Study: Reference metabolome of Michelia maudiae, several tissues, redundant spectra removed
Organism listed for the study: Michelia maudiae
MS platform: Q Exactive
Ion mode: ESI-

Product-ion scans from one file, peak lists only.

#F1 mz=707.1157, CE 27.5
<m_z>96.9591 79.9563</m_z>
<i>1000 26</i>

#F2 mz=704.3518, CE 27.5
<m_z>704.3536 416.1476 415.1469 397.1357 307.2119 306.2082 288.1972 276.2108 235.0826 211.1337 179.0554 161.0449 161.0236 145.0288 125.0236 119.0340 113.0234 101.0234 97.0284 95.0130 89.0234 87.0077 85.0284 83.0128 73.0284 71.0127 61.9872 59.0126</m_z>
<i>155 28 376 358 88 1000 51 32 36 28 52 36 49 28 50 74 77 197 38 30 224 43 57 32 41 253 42 304</i>

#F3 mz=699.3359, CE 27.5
<m_z>699.3358 681.3234 476.2151 458.2033 253.0931 240.1243 235.0832 223.1176 222.1136 204.1032 196.1340 178.1232 168.1026 161.0448 161.0235 160.1123 113.0235 108.0446 107.0367 101.0235 96.0445 94.0285 90.9850 89.0236 82.0288 81.0209 71.0127 59.0126</m_z>
<i>54 35 139 70 109 188 45 55 1000 106 165 173 186 24 29 22 33 22 32 56 145 27 24 52 46 34 242 74</i>

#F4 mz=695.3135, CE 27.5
<m_z>695.3129 78.9580 59.0126</m_z>
<i>379 92 1000</i>

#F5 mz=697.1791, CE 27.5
<m_z>653.2654 121.0290 59.0126</m_z>
<i>21 20 1000</i>

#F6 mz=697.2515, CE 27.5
<m_z>518.1924 517.1878 502.1647 487.1302 311.0932 296.0695 281.0464 253.0511 179.0557 163.0606 161.0446 161.0240 151.0396 143.0343 136.0159 131.0342 119.0342 113.0236 101.0235 95.0129 89.0234 87.0077 85.0285 73.0284 72.9920 71.0127 59.0126 58.0048</m_z>
<i>107 652 74 107 85 150 201 59 162 97 67 86 62 74 62 59 341 276 401 50 1000 86 123 57 75 718 920 45</i>

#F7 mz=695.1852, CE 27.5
<m_z>695.1843 651.2208 285.0394 284.0333 257.0457 256.0357 255.0303 229.0511 228.0387 227.0351 191.0558 178.9985 161.0239 151.0033 145.0291 135.0444 133.0287 101.0236 96.9591 89.0236 59.0127</m_z>
<i>866 50 217 1000 20 94 694 28 30 357 60 24 90 28 61 34 31 24 476 24 42</i>

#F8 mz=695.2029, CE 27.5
<m_z>353.0876 192.0598 191.0558 93.0334 85.0285</m_z>
<i>156 34 1000 25 56</i>

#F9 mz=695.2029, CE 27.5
<m_z>353.0876 192.0598 191.0558 93.0334 85.0285</m_z>
<i>156 34 1000 25 56</i>

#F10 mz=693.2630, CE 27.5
<m_z>649.2740 293.0886 234.0706 233.0668 221.0663 191.0561 161.0449 161.0250 149.0450 143.0344 131.0342 125.0236 119.0342 113.0236 101.0235 99.0078 95.0127 89.0234 87.0078 85.0284 83.0128 73.0283 72.9920 71.0127 59.0126 58.0048 57.0333 55.0178</m_z>
<i>37 33 41 732 25 38 213 32 825 66 261 26 59 572 520 73 73 833 39 291 118 251 38 827 1000 28 23 24</i>

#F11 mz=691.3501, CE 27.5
<m_z>212.0798 211.0764 210.0687</m_z>
<i>72 1000 86</i>

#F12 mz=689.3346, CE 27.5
<m_z>212.0799 211.0764 210.0687</m_z>
<i>62 1000 87</i>
